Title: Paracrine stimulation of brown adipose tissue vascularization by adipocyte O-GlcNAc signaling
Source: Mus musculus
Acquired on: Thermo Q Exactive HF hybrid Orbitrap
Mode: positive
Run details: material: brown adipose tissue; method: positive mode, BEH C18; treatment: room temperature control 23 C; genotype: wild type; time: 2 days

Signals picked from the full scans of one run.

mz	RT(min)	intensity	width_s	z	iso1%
288.287	10.00	4.2e5	5	-	-
280.162	10.00	4.1e5	27	-	-
331.217	10.00	3.8e5	9	-	-
234.058	10.00	3.6e5	41	-	-
492.345	10.00	3.0e5	2	-	-
355.261	10.01	4.5e6	2	1	25
350.305	10.01	3.0e6	2	-	-
327.227	10.01	2.6e6	3	1	21
593.599	10.01	1.9e6	2	-	-
210.110	10.01	1.8e6	7	-	-
333.279	10.01	1.6e6	3	-	-
341.178	10.01	8.0e5	3	-	-
510.392	10.01	5.9e5	2	-	-
195.123	10.01	5.0e5	105	-	-
371.226	10.01	4.8e5	2	-	-
377.212	10.01	4.0e5	3	-	-
163.039	10.01	3.6e5	84	-	-
178.108	10.01	3.4e5	8	-	-
162.113	10.01	3.3e5	8	-	-
603.467	10.02	4.9e6	2	1	42
316.318	10.02	4.2e6	2	1	34
337.259	10.02	4.0e6	3	1	18
336.185	10.02	3.6e6	3	1	17
293.284	10.02	3.5e6	2	1	21
106.086	10.02	3.4e6	10	-	-
369.209	10.02	3.4e6	3	1	26
83.072	10.02	3.1e6	2	-	-
77.577	10.02	3.1e6	2	-	-
353.236	10.02	2.6e6	3	1	23
378.209	10.02	2.3e6	3	1	20
339.220	10.02	2.2e6	3	1	24
591.583	10.02	2.1e6	2	1	47
83.072	10.02	2.1e6	2	-	-
265.253	10.02	1.9e6	3	1	21
206.139	10.02	1.8e6	181	1	12
485.264	10.02	1.7e6	3	1	28
305.245	10.02	1.6e6	3	-	-
463.282	10.02	1.6e6	7	-	-
333.291	10.02	1.4e6	2	-	-
367.216	10.02	1.3e6	3	1	27
365.302	10.02	1.2e6	2	-	-
630.513	10.02	1.1e6	2	1	46
382.205	10.02	1.1e6	3	-	-
355.193	10.02	1.1e6	4	1	31
617.511	10.02	9.7e5	3	1	45
77.827	10.02	9.5e5	2	-	-
368.212	10.02	8.6e5	3	-	-
335.187	10.02	8.5e5	2	-	-
341.352	10.02	8.3e5	2	-	-
646.485	10.02	8.1e5	2	-	-
613.564	10.02	6.9e5	2	-	-
618.441	10.02	6.7e5	2	-	-
77.828	10.02	6.6e5	2	-	-
275.273	10.02	6.5e5	2	-	-
205.988	10.02	6.2e5	7	-	-
83.323	10.02	6.0e5	2	-	-
305.233	10.02	5.6e5	3	-	-
302.941	10.02	5.3e5	4	-	-
130.086	10.02	5.2e5	6	-	-
369.285	10.02	5.1e5	3	-	-
300.290	10.02	4.7e5	4	-	-
394.263	10.02	4.5e5	4	-	-
114.066	10.02	4.4e5	6	-	-
587.489	10.02	4.2e5	2	-	-
83.323	10.02	4.2e5	2	-	-
226.217	10.02	4.1e5	2	-	-
439.255	10.02	3.6e5	7	-	-
226.142	10.02	3.5e5	7	-	-
128.071	10.02	3.4e5	9	-	-
136.062	10.02	3.0e5	5	-	-
131.118	10.02	2.9e5	16	-	-
77.576	10.02	2.7e6	2	-	-
149.024	10.02	2.2e6	68	1	10
279.159	10.02	2.1e6	49	-	-
311.309	10.02	1.8e6	3	-	-
186.149	10.02	9.9e5	68	-	-
368.201	10.02	6.1e5	3	-	-
296.258	10.02	5.1e5	8	-	-
252.217	10.02	4.6e5	49	-	-
148.097	10.02	4.2e5	7	-	-
643.527	10.02	4.0e5	4	-	-
612.556	10.02	3.6e5	3	-	-
690.601	10.03	3.9e6	2	1	42
391.284	10.03	3.1e6	3	1	28
345.240	10.03	2.0e6	3	1	22
413.266	10.03	1.8e6	2	1	18
365.324	10.03	1.7e6	3	-	-
365.136	10.03	3.2e5	15	-	-
397.271	10.04	4.9e6	3	1	19
739.606	10.04	4.8e6	3	1	44
95.323	10.04	1.6e6	3	-	-
95.324	10.04	1.1e6	3	-	-
371.316	10.04	8.0e5	3	-	-
557.444	10.04	7.4e5	2	-	-
404.373	10.04	7.3e5	3	-	-
679.518	10.04	5.9e5	4	-	-
285.279	10.04	4.7e5	2	-	-
89.827	10.04	3.7e5	2	-	-
388.254	10.04	3.6e5	9	-	-
695.490	10.04	3.5e5	2	-	-
